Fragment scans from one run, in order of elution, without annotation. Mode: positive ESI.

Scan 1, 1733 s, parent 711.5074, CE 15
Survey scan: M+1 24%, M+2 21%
- 111.1189/21
- 135.0794/24
- 135.1193/50
- 179.1117/26
- 184.9880/23
- 187.1098/26
- 189.1655/30
- 227.1434/29
- 368.8637/23
- 389.7699/52
- 389.9044/26
- 391.7699/28
- 438.7953/42
- 450.7883/21
- 452.2009/30
- 457.3646/28
- 536.9846/26
- 552.1468/47
- 553.6475/26
- 581.8806/21
- 591.2759/26
- 613.6172/21
- 621.8519/36
- 661.7516/29
- 676.5653/25
- 678.5416/34
- 697.7322/26
- 711.5143/100

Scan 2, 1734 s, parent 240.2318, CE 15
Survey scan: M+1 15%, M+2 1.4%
- 64.0575/43
- 65.9163/47
- 66.8954/57
- 82.1027/35
- 86.9939/27
- 98.0514/92
- 98.1108/35
- 108.1373/56
- 122.9267/35
- 127.1619/44
- 134.1650/63
- 134.9700/62
- 141.0105/36
- 154.1550/81
- 159.0664/40
- 159.9032/33
- 161.9687/32
- 170.1552/38
- 173.0642/67
- 182.1802/40
- 192.0012/33
- 192.2311/33
- 199.8034/63
- 219.0747/30
- 225.7732/30
- 229.0162/86
- 231.8801/100
- 240.2327/80

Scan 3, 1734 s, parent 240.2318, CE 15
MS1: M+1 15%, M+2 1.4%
- 73.0666/32
- 86.9935/14
- 99.0657/54
- 115.0546/28
- 117.0760/35
- 120.8682/19
- 128.0655/17
- 152.1080/50
- 158.0983/22
- 160.0981/16
- 162.0939/25
- 171.1143/21
- 174.9321/23
- 190.9670/18
- 192.9962/19
- 197.1344/14
- 240.2309/100

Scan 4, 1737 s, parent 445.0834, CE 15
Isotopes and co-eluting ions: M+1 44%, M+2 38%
- 86.0560/16
- 145.9264/14
- 147.0669/11
- 164.0620/16
- 166.7969/11
- 207.7606/11
- 236.8642/14
- 238.2764/11
- 270.8885/12
- 285.1309/18
- 324.9846/34
- 325.9844/13
- 326.9676/32
- 326.9857/12
- 327.0086/12
- 329.3199/14
- 336.9225/12
- 341.0176/100
- 341.1981/16
- 342.0158/15
- 343.0153/20
- 348.7190/12
- 357.0120/45
- 411.8058/12
- 415.0385/36
- 416.0391/21
- 422.4871/10
- 445.0819/20

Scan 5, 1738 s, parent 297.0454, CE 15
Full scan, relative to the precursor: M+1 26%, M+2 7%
- 93.9033/8
- 99.0429/9
- 99.8875/8
- 113.0331/9
- 127.0564/9
- 152.0624/10
- 171.8044/12
- 173.9910/11
- 176.2255/9
- 191.0015/31
- 191.2225/14
- 192.9811/35
- 222.9429/8
- 244.1405/9
- 248.9864/24
- 248.9933/39
- 249.9891/18
- 250.9923/12
- 251.9607/9
- 252.0003/10
- 265.0153/10
- 265.0228/16
- 267.0378/100
- 268.0361/25
- 269.0378/12
- 273.1740/11
- 280.1231/8
- 297.0444/46

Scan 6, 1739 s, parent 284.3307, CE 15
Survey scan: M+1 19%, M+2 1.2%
- 70.0752/2
- 111.0015/2
- 141.0678/4
- 147.1156/4
- 151.0553/2
- 174.0996/5
- 178.9176/3
- 183.9157/2
- 194.9975/2
- 201.1576/2
- 205.0712/1
- 207.0901/3
- 236.9670/2
- 241.0735/4
- 248.9264/3
- 254.0012/2
- 264.8087/6
- 269.1842/2
- 270.1133/1
- 279.0914/3
- 284.3318/100

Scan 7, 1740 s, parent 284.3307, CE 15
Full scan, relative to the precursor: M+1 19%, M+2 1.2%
- 77.0051/3
- 95.0490/1
- 97.1010/2
- 103.0518/1
- 117.0713/2
- 144.9223/2
- 149.0971/2
- 153.0704/1
- 172.0878/2
- 179.0614/2
- 180.0799/2
- 180.9805/2
- 187.0980/2
- 192.9989/4
- 193.9803/2
- 196.0928/1
- 226.0880/2
- 252.9851/2
- 257.0633/2
- 264.2329/2
- 266.9346/2
- 268.1898/2
- 271.2112/2
- 284.3306/100

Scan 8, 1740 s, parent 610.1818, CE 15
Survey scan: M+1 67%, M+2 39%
- 73.0478/20
- 125.9361/9
- 147.0661/19
- 218.9827/9
- 221.0864/32
- 225.0405/10
- 246.2177/11
- 250.9626/17
- 266.9937/20
- 267.0022/32
- 267.9921/9
- 281.0525/53
- 282.0506/14
- 283.2590/11
- 310.2311/11
- 326.9645/9
- 326.9763/9
- 339.0963/10
- 355.0678/100
- 356.0717/15
- 357.0649/10
- 400.9811/19
- 400.9973/9
- 425.1342/10
- 443.1787/15
- 499.2368/10
- 546.0552/10
- 610.1868/9

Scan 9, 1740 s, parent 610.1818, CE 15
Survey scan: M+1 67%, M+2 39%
- 73.0477/9
- 147.0643/20
- 221.0809/8
- 221.0877/9
- 250.9706/10
- 267.0009/81
- 268.0066/12
- 269.9786/7
- 281.0512/53
- 282.0466/24
- 326.9638/16
- 327.9687/6
- 349.1014/8
- 349.1279/6
- 354.9487/7
- 355.0688/100
- 356.0768/19
- 357.0653/10
- 357.0712/11
- 385.9520/8
- 400.9737/7
- 400.9861/24
- 443.1781/11
- 476.8761/8
- 499.2401/23
- 500.2408/6
- 538.4540/6
- 551.6132/7

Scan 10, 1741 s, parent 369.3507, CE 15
- 73.0484/37
- 80.1061/26
- 83.0840/28
- 89.0418/49
- 105.0690/32
- 148.1205/28
- 161.1353/28
- 173.1272/45
- 173.1359/27
- 175.1452/35
- 178.9614/22
- 187.1499/40
- 188.0697/27
- 201.1624/53
- 203.1743/47
- 235.0427/26
- 236.9536/25
- 251.9684/34
- 267.9996/29
- 268.2643/100
- 270.2690/23
- 283.2630/35
- 293.2427/28
- 320.1671/29
- 331.0924/51
- 340.3578/27
- 341.0162/31
- 346.8957/29

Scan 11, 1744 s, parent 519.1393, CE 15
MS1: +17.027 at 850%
- 73.0463/9
- 105.0708/10
- 121.1012/13
- 135.1201/18
- 147.0688/48
- 149.0455/17
- 217.9474/9
- 223.0814/11
- 248.9905/24
- 265.0174/13
- 265.0235/8
- 281.0484/100
- 282.0510/45
- 283.0487/18
- 299.0547/9
- 326.9673/55
- 327.9646/14
- 327.9719/12
- 328.9715/12
- 341.0199/21
- 342.0206/21
- 343.0112/10
- 343.2169/16
- 344.9777/11
- 349.2592/16
- 383.2088/10
- 416.3519/12
- 428.0182/8

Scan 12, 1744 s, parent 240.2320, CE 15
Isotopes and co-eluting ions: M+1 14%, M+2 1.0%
- 95.0587/64
- 117.0924/51
- 121.0994/31
- 123.1184/19
- 161.1326/38
- 163.0105/37
- 163.9709/19
- 179.0047/24
- 181.0785/33
- 186.2308/22
- 192.2163/32
- 192.9818/19
- 192.9988/54
- 194.1683/29
- 207.0334/23
- 208.0535/28
- 223.0570/23
- 237.9874/22
- 240.2308/100

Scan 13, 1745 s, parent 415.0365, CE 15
- 50.9913/10
- 54.0438/10
- 71.0369/12
- 73.1058/10
- 78.0430/17
- 99.9880/23
- 107.0515/10
- 111.9406/9
- 124.1340/10
- 135.0409/10
- 141.1507/9
- 154.0892/13
- 161.0966/9
- 184.0493/15
- 226.8216/17
- 227.1145/15
- 232.2117/11
- 241.7330/12
- 244.2969/13
- 249.9203/9
- 252.9826/9
- 294.0292/11
- 326.9643/100
- 328.9744/10
- 371.4075/11
- 378.6660/9
- 400.4833/13
- 409.9402/10

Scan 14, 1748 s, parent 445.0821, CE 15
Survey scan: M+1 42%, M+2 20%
- 120.8610/25
- 133.0516/61
- 133.9285/19
- 134.0541/15
- 147.0665/46
- 149.0264/28
- 163.0637/53
- 178.9818/22
- 182.2155/24
- 193.0165/15
- 207.0330/63
- 229.1346/16
- 324.9801/23
- 324.9901/61
- 325.3178/28
- 326.9612/96
- 326.9667/56
- 328.9577/30
- 329.9386/35
- 340.1676/17
- 341.0179/100
- 342.0227/30
- 343.0193/52
- 346.9650/18
- 347.9578/37
- 357.0139/60
- 399.0690/23
- 445.0790/22

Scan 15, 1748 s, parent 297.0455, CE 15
- 58.0884/30
- 67.9360/19
- 81.9266/16
- 90.1080/12
- 134.9187/16
- 157.8827/13
- 165.0355/20
- 175.1219/12
- 184.2032/20
- 205.0161/15
- 207.0288/12
- 208.7691/14
- 229.1103/16
- 234.8479/13
- 236.9507/16
- 240.2296/35
- 248.9824/29
- 248.9896/26
- 249.9894/13
- 254.8154/15
- 265.0199/41
- 266.9986/23
- 267.0381/100
- 269.0311/58
- 284.0344/13
- 287.2829/13
- 293.0890/17
- 297.0483/42

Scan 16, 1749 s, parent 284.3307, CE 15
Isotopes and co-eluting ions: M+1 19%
- 65.9465/2
- 72.0283/2
- 81.0712/2
- 107.0872/3
- 112.0054/2
- 123.0673/3
- 128.1448/3
- 129.1151/1
- 164.9839/1
- 171.1145/2
- 186.0415/2
- 192.0659/1
- 196.0604/2
- 206.0314/1
- 209.0131/3
- 210.0190/3
- 211.9536/1
- 219.7961/3
- 223.0912/2
- 225.2192/1
- 232.9166/2
- 242.1096/4
- 257.7726/1
- 268.2933/2
- 268.8734/1
- 275.6933/3
- 279.0848/1
- 284.3320/100

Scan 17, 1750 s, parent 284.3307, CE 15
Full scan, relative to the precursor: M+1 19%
- 115.0558/2
- 122.0858/2
- 169.0962/2
- 181.9164/4
- 190.1275/2
- 193.0000/3
- 193.9786/2
- 207.0473/2
- 211.0586/1
- 215.0319/4
- 224.1403/2
- 240.2291/1
- 252.1817/3
- 254.0918/2
- 268.0926/1
- 284.3322/100

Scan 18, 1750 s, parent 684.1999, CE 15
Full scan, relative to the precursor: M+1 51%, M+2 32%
- 73.0471/12
- 147.0665/19
- 149.0460/11
- 207.0328/21
- 221.0862/20
- 222.0804/11
- 223.0817/18
- 265.0156/10
- 266.9992/34
- 281.0531/19
- 317.2042/14
- 324.9838/15
- 332.0462/13
- 341.0186/100
- 342.0268/15
- 343.0196/22
- 355.0679/18
- 356.0647/13
- 400.1678/10
- 400.9832/18
- 401.9878/11
- 429.0888/41
- 430.0793/11
- 431.0723/10
- 431.0890/14
- 442.5069/17
- 450.9832/10
- 684.1987/12

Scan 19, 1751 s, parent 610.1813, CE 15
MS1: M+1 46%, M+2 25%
- 147.0679/22
- 149.0474/18
- 200.1110/9
- 207.0305/14
- 221.0832/61
- 221.0910/14
- 222.0852/12
- 263.2818/11
- 265.0185/16
- 266.9987/54
- 268.0001/20
- 281.0458/19
- 281.0545/38
- 282.0509/21
- 286.0207/11
- 355.0692/100
- 356.0681/27
- 356.0786/26
- 357.0722/19
- 381.3415/12
- 387.1121/9
- 400.9833/19
- 402.9791/14
- 420.2050/12
- 421.7365/12
- 498.1837/11
- 499.2327/13
- 550.2453/10

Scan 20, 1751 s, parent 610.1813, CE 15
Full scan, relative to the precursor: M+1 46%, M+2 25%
- 73.0469/35
- 147.0651/34
- 207.0330/11
- 221.0826/54
- 222.0869/40
- 223.0781/10
- 233.9744/10
- 266.9920/19
- 266.9988/100
- 281.0497/59
- 281.0586/26
- 282.0486/16
- 326.9651/18
- 355.0649/46
- 355.0722/53
- 356.0700/33
- 357.0570/11
- 357.0680/17
- 357.0795/12
- 400.9742/11
- 400.9847/10
- 401.9794/10
- 402.9760/15
- 402.9829/13
- 415.0347/19
- 443.1747/20
- 499.2446/14
- 610.1793/14

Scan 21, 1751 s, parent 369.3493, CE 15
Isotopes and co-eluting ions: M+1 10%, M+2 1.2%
- 93.0731/28
- 98.8787/18
- 109.1012/51
- 115.0051/19
- 126.1338/22
- 129.9741/17
- 133.1014/43
- 165.8044/19
- 178.1843/17
- 193.1922/24
- 200.9385/24
- 215.1814/16
- 233.2252/24
- 243.2085/27
- 248.0412/29
- 250.9678/17
- 264.0933/25
- 266.9976/23
- 268.1856/22
- 268.2604/100
- 268.2670/61
- 269.2651/20
- 279.9761/30
- 282.7672/24
- 285.2561/25
- 307.3005/31
- 341.0257/26
- 342.1327/17

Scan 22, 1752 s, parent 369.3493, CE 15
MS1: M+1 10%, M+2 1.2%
- 79.0575/16
- 91.0558/18
- 93.0700/53
- 94.0755/20
- 105.0691/20
- 109.1046/20
- 111.0474/16
- 119.0851/31
- 133.1014/16
- 133.8804/14
- 135.1199/14
- 149.1354/33
- 159.1192/14
- 171.1167/15
- 184.1619/15
- 215.1717/14
- 220.2640/25
- 252.9838/40
- 257.7769/14
- 258.2298/15
- 268.2573/23
- 268.2644/100
- 268.9979/22
- 269.2634/15
- 278.1693/21
- 341.0161/20
- 349.0563/17
- 369.3466/32

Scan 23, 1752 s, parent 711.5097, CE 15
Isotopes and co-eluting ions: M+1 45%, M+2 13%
- 107.0858/18
- 153.0921/36
- 170.1210/19
- 191.1060/25
- 240.1954/27
- 279.1577/20
- 280.2399/20
- 285.3091/22
- 303.1826/22
- 311.0921/20
- 317.2099/20
- 326.0048/18
- 401.2755/21
- 408.8099/30
- 409.3084/21
- 470.0507/28
- 473.0466/22
- 504.5449/22
- 546.0425/18
- 559.8307/21
- 575.4368/23
- 579.8528/26
- 603.9717/27
- 623.7174/27
- 648.4481/24
- 704.1255/20
- 711.4991/100
- 711.5188/53

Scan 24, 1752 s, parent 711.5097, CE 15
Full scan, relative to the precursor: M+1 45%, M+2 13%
- 81.0703/11
- 107.0854/14
- 153.0922/26
- 175.1489/12
- 191.1100/15
- 201.1638/16
- 217.1236/12
- 280.2169/26
- 307.1090/14
- 327.2331/11
- 344.2206/13
- 357.1965/11
- 421.6542/13
- 439.3816/12
- 456.3306/12
- 491.3896/12
- 511.4658/17
- 523.5280/13
- 528.4978/15
- 544.3372/17
- 593.9628/23
- 631.2974/11
- 643.1053/12
- 649.1656/12
- 675.5721/25
- 682.2961/13
- 693.5747/12
- 711.5096/100

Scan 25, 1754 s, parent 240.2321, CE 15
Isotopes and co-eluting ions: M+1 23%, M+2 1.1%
- 51.0340/56
- 78.0817/44
- 81.9708/33
- 104.0743/64
- 105.1380/51
- 114.0826/35
- 121.0676/44
- 136.9761/78
- 139.1637/60
- 152.8364/39
- 155.0761/33
- 157.9622/36
- 162.8764/80
- 164.9206/51
- 177.0872/36
- 190.1304/38
- 194.1584/53
- 195.1196/53
- 204.1787/67
- 218.7514/64
- 219.1900/33
- 219.7604/80
- 222.9040/100
- 224.7406/33
- 226.0423/53
- 227.7688/36
- 235.0647/47
- 236.8958/80

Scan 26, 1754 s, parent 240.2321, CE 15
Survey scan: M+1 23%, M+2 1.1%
- 57.0702/23
- 148.9484/14
- 165.0645/12
- 175.9772/20
- 179.0191/20
- 209.9763/10
- 210.0084/18
- 236.1716/13
- 240.2318/100

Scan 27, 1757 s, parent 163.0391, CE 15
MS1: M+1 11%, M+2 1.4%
- 56.9439/30
- 60.9028/47
- 64.0548/36
- 69.9650/40
- 71.9035/31
- 78.8779/83
- 81.9562/42
- 83.9206/38
- 92.0278/38
- 97.0057/79
- 103.9429/40
- 104.9749/32
- 105.9396/47
- 114.8877/34
- 120.1617/45
- 124.0129/43
- 127.0424/34
- 128.0605/55
- 128.9451/43
- 134.0297/42
- 135.1707/60
- 150.9264/62
- 157.1953/43
- 159.9935/100
- 161.1381/35

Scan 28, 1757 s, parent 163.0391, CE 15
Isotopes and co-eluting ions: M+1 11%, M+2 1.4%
- 93.9706/96
- 108.0749/54
- 132.0794/65
- 133.0309/69
- 135.0436/54
- 148.0897/58
- 163.0395/100

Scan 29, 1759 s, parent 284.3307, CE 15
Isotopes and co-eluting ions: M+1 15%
- 68.9827/5
- 96.9286/2
- 108.0555/4
- 129.0021/6
- 151.0873/1
- 153.0735/2
- 167.0879/4
- 198.1693/1
- 212.9747/2
- 225.1670/4
- 235.9226/1
- 236.8085/1
- 238.0968/2
- 240.2304/1
- 243.9533/1
- 249.9129/2
- 256.0604/3
- 257.0651/2
- 268.2999/1
- 270.0706/1
- 272.1366/2
- 284.3325/100

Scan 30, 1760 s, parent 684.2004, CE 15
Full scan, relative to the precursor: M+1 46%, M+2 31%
- 73.0473/20
- 148.0673/21
- 207.0320/21
- 221.0848/42
- 255.1135/12
- 265.0226/11
- 266.9978/14
- 281.0494/45
- 285.7146/10
- 317.2050/18
- 341.0181/100
- 342.0115/16
- 342.0234/13
- 343.0168/23
- 343.0270/12
- 355.0635/15
- 355.0736/18
- 359.2894/12
- 379.7187/10
- 429.0854/64
- 431.0818/16
- 431.0919/14
- 559.7552/13
- 578.5216/12
- 588.0442/16
- 603.8629/14
- 650.2414/14
- 684.1952/13

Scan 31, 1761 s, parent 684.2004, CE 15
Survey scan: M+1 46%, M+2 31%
- 73.0479/27
- 147.0690/11
- 207.0311/53
- 221.0822/42
- 221.0882/38
- 266.9928/28
- 267.0077/11
- 281.0483/32
- 282.0510/11
- 299.0601/15
- 317.2069/37
- 324.9804/24
- 324.9884/25
- 341.0088/27
- 341.0187/100
- 342.0153/54
- 343.0174/24
- 355.0636/37
- 355.0721/24
- 359.0246/15
- 383.6638/12
- 429.0786/20
- 429.0891/60
- 430.0916/29
- 431.0823/11
- 563.4695/11
- 677.8903/13
- 684.2080/24

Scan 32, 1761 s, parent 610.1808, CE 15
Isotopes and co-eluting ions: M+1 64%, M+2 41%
- 147.0662/7
- 149.0437/10
- 210.1901/10
- 221.0794/12
- 221.0846/33
- 266.9992/73
- 267.9973/21
- 274.8477/10
- 281.0459/15
- 281.0519/51
- 282.0497/10
- 283.0514/13
- 310.8776/14
- 326.9659/11
- 342.9186/7
- 352.6789/12
- 355.0691/100
- 356.0653/15
- 356.0768/23
- 357.0638/22
- 400.9828/15
- 401.0511/7
- 401.9846/9
- 417.0277/8
- 441.8619/8
- 451.5366/9
- 460.5444/8
- 499.2430/11

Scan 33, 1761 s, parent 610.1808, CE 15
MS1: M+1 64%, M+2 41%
- 73.0480/22
- 147.0660/35
- 207.0322/14
- 221.0787/13
- 221.0857/58
- 222.0864/28
- 224.9164/19
- 248.9896/13
- 266.9980/100
- 268.0033/23
- 281.0495/71
- 282.0524/32
- 284.2650/13
- 326.9608/14
- 355.0686/80
- 355.0761/25
- 356.0707/64
- 357.0643/29
- 384.9530/19
- 400.9838/39
- 401.9777/14
- 402.9810/14
- 415.0377/16
- 417.0255/15
- 478.8699/14
- 499.2362/16
- 500.2372/11
- 553.6348/16

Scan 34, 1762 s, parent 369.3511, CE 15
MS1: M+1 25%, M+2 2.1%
- 63.8863/12
- 109.1031/16
- 118.0264/17
- 124.1064/12
- 138.1513/16
- 140.9696/15
- 147.1215/13
- 158.9766/12
- 176.0835/13
- 187.1481/17
- 222.9396/18
- 246.2283/19
- 268.2630/100
- 269.2661/14
- 274.6963/18
- 280.2797/23
- 284.0225/24
- 284.7467/16
- 290.3151/15
- 319.0107/12
- 319.8612/16
- 321.3649/14
- 326.9681/13
- 329.8825/14
- 333.8575/17
- 352.9124/17
- 358.1675/12
- 363.3462/15

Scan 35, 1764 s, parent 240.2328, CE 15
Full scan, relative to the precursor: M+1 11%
- 50.9652/41
- 58.0584/37
- 62.9342/59
- 75.9185/55
- 86.9425/32
- 96.8961/57
- 99.8950/46
- 115.0535/34
- 116.8364/38
- 121.9348/72
- 126.9057/72
- 127.1716/46
- 127.9609/59
- 129.0201/52
- 150.0176/100
- 150.0865/49
- 172.8735/61
- 183.0551/36
- 207.0495/43
- 208.9752/88
- 211.0096/39
- 212.2380/38
- 213.8113/57
- 224.7754/42
- 231.8022/45
- 231.8421/33
- 234.2542/59
- 240.2303/39

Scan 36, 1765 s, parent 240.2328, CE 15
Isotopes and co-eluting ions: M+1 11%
- 80.0513/25
- 119.0870/18
- 134.0977/18
- 147.0693/20
- 150.9695/23
- 159.0146/16
- 169.0339/15
- 185.0582/21
- 226.1674/21
- 240.2319/100

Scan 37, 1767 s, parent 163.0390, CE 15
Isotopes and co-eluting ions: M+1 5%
- 50.9612/45
- 55.9440/38
- 64.8876/49
- 68.9817/68
- 69.9033/100
- 77.0425/67
- 84.9609/62
- 101.9160/36
- 118.9183/33
- 119.0564/71
- 122.9054/36
- 130.0443/52
- 134.0277/48
- 135.0416/48
- 135.8916/40
- 138.8259/48
- 156.0165/45
- 157.0338/71
- 160.9964/55

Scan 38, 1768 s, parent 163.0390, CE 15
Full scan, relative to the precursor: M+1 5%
- 77.9222/26
- 103.0554/26
- 110.9086/36
- 133.0296/55
- 135.0465/100

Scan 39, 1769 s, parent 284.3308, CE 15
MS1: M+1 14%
- 64.0405/3
- 77.0404/3
- 85.1010/2
- 128.0597/2
- 133.0838/2
- 190.1338/2
- 191.9993/4
- 194.0702/2
- 209.1285/2
- 211.0911/2
- 213.0471/2
- 227.9023/3
- 240.2259/2
- 242.0399/2
- 245.2174/2
- 256.8969/2
- 260.7220/4
- 262.1369/2
- 275.9430/2
- 282.2660/2
- 284.3330/100

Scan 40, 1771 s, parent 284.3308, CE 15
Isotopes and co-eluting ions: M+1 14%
- 96.9226/1
- 115.0536/2
- 143.0838/4
- 151.0798/1
- 180.0795/2
- 186.0457/2
- 193.0621/4
- 223.0632/1
- 284.3306/100

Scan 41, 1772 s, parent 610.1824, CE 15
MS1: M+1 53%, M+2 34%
- 145.9061/7
- 147.0634/19
- 147.0690/7
- 148.0679/11
- 151.1114/7
- 221.0835/37
- 235.2621/8
- 248.1076/7
- 250.9693/8
- 266.9981/56
- 268.0022/14
- 281.0501/61
- 282.0540/15
- 283.0482/7
- 283.2683/14
- 308.1464/8
- 326.9619/20
- 327.9744/7
- 355.0696/100
- 356.0620/15
- 356.0694/65
- 357.0659/20
- 400.9833/15
- 402.9848/10
- 415.0364/8
- 490.0625/7
- 525.8436/7
- 599.1301/8

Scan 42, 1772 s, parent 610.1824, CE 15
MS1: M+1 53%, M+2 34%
- 73.0467/8
- 147.0669/22
- 207.0316/9
- 221.0847/70
- 225.0412/7
- 238.1912/13
- 250.9666/10
- 265.0212/12
- 266.9995/79
- 267.9994/20
- 268.9960/18
- 278.2195/7
- 281.0458/9
- 281.0537/29
- 282.0515/12
- 355.0691/100
- 356.0703/20
- 357.0579/8
- 357.0675/7
- 400.9763/12
- 401.9755/7
- 401.9832/6
- 444.1768/11
- 500.3185/9
- 517.4063/6
- 527.3134/9
- 555.2966/6
- 610.1914/9

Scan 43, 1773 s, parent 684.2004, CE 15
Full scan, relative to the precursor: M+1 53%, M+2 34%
- 73.0477/28
- 147.0675/38
- 207.0309/56
- 208.0316/19
- 221.0793/16
- 221.0849/27
- 222.0843/16
- 281.0519/25
- 317.2064/16
- 324.9889/13
- 341.0148/100
- 342.0152/57
- 342.0226/15
- 343.0175/22
- 355.0601/14
- 355.0676/54
- 356.0691/43
- 357.0724/13
- 401.9789/20
- 429.0823/48
- 429.0904/42
- 430.0909/38
- 442.9994/16
- 463.7410/19
- 504.1926/16
- 579.5846/19
- 589.4760/16
- 613.5500/13

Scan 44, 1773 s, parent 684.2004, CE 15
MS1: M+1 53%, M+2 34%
- 73.0477/32
- 147.0672/22
- 149.0462/10
- 207.0366/14
- 221.0840/51
- 223.0837/9
- 267.0001/21
- 282.0498/15
- 283.0386/10
- 317.2049/9
- 325.9888/14
- 341.0180/100
- 342.0163/31
- 343.0093/9
- 343.0183/17
- 344.0154/13
- 355.0685/19
- 355.0774/16
- 356.0676/18
- 356.0778/9
- 357.0688/11
- 429.0866/76
- 430.0873/22
- 431.0882/11
- 432.0905/10
- 523.4728/12
- 606.9109/9
- 684.1985/16

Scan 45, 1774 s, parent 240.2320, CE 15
- 59.8979/37
- 79.9798/24
- 80.9031/55
- 82.9956/28
- 84.9895/33
- 87.9344/41
- 89.0347/58
- 104.9721/38
- 108.0944/25
- 110.9449/25
- 127.0544/30
- 134.0992/64
- 139.9878/26
- 152.1294/29
- 165.0680/42
- 193.2370/31
- 199.1529/28
- 202.0547/25
- 205.8431/86
- 207.0336/26
- 208.8389/25
- 211.1103/46
- 213.0675/26
- 215.1404/37
- 231.2330/33
- 232.7901/25
- 233.7399/32
- 240.2342/100

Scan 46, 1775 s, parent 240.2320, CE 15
- 61.8933/38
- 77.0385/79
- 88.9639/52
- 116.1322/38
- 162.9762/67
- 175.0969/83
- 179.1403/45
- 180.0683/69
- 196.1017/38
- 199.1218/83
- 226.0421/67
- 240.2312/100

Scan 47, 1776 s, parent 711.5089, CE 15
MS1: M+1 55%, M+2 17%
- 67.0920/26
- 86.0586/26
- 133.1046/36
- 154.0929/40
- 177.1112/25
- 186.0892/63
- 212.8264/32
- 238.9745/27
- 270.8010/25
- 281.0637/24
- 358.9125/29
- 409.1240/39
- 409.2906/25
- 426.3101/25
- 428.3770/28
- 437.3642/42
- 488.8799/28
- 489.7184/25
- 490.4037/31
- 494.6542/30
- 501.3163/36
- 503.2284/30
- 513.0944/26
- 539.9620/38
- 558.3422/24
- 578.8147/25
- 689.2869/28
- 711.5071/100

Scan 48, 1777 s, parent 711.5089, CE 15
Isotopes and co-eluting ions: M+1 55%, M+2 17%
- 73.8805/21
- 90.9765/17
- 123.1202/19
- 135.0822/30
- 151.0769/16
- 153.0929/16
- 185.8505/15
- 191.1060/56
- 205.1174/25
- 215.1299/14
- 225.0967/19
- 344.2309/31
- 347.6738/31
- 348.7661/15
- 369.3566/19
- 398.0191/19
- 411.1920/16
- 419.3173/14
- 428.9591/19
- 455.8044/23
- 457.3401/18
- 574.3035/20
- 582.0288/19
- 646.7414/20
- 678.0637/17
- 681.5557/16
- 693.5894/15
- 711.5084/100

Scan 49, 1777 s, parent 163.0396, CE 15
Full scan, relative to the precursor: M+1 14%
- 50.9453/12
- 57.9309/26
- 58.9851/15
- 59.9284/22
- 60.9625/20
- 61.0808/16
- 66.8809/10
- 92.0269/9
- 96.9311/15
- 97.9688/34
- 103.0533/23
- 107.8608/38
- 108.9338/14
- 121.0874/19
- 122.0952/11
- 131.8936/10
- 135.0454/100
- 135.1567/24
- 138.1420/17
- 158.8074/35

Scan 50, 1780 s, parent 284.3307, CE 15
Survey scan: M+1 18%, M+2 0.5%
- 95.0844/4
- 105.0731/2
- 115.0538/6
- 130.1235/2
- 140.9106/2
- 144.0440/2
- 155.9128/3
- 158.0681/3
- 176.1133/5
- 178.9171/1
- 179.9657/2
- 184.1376/2
- 188.8999/3
- 208.9560/2
- 240.1271/4
- 240.2326/4
- 241.1227/2
- 241.1986/2
- 248.9655/2
- 249.7178/3
- 275.8642/3
- 284.3316/100

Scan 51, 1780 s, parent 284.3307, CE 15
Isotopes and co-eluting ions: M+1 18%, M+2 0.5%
- 56.9673/4
- 125.0575/4
- 133.0422/2
- 150.0574/2
- 154.0844/2
- 157.0996/2
- 157.1054/7
- 164.9867/3
- 183.9216/3
- 184.0342/2
- 192.0963/2
- 207.0741/4
- 214.2446/2
- 224.1154/2
- 229.1227/4
- 238.0495/2
- 241.0616/2
- 241.1066/4
- 244.7471/3
- 284.3324/100

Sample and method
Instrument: Waters SYNAPT G2-S
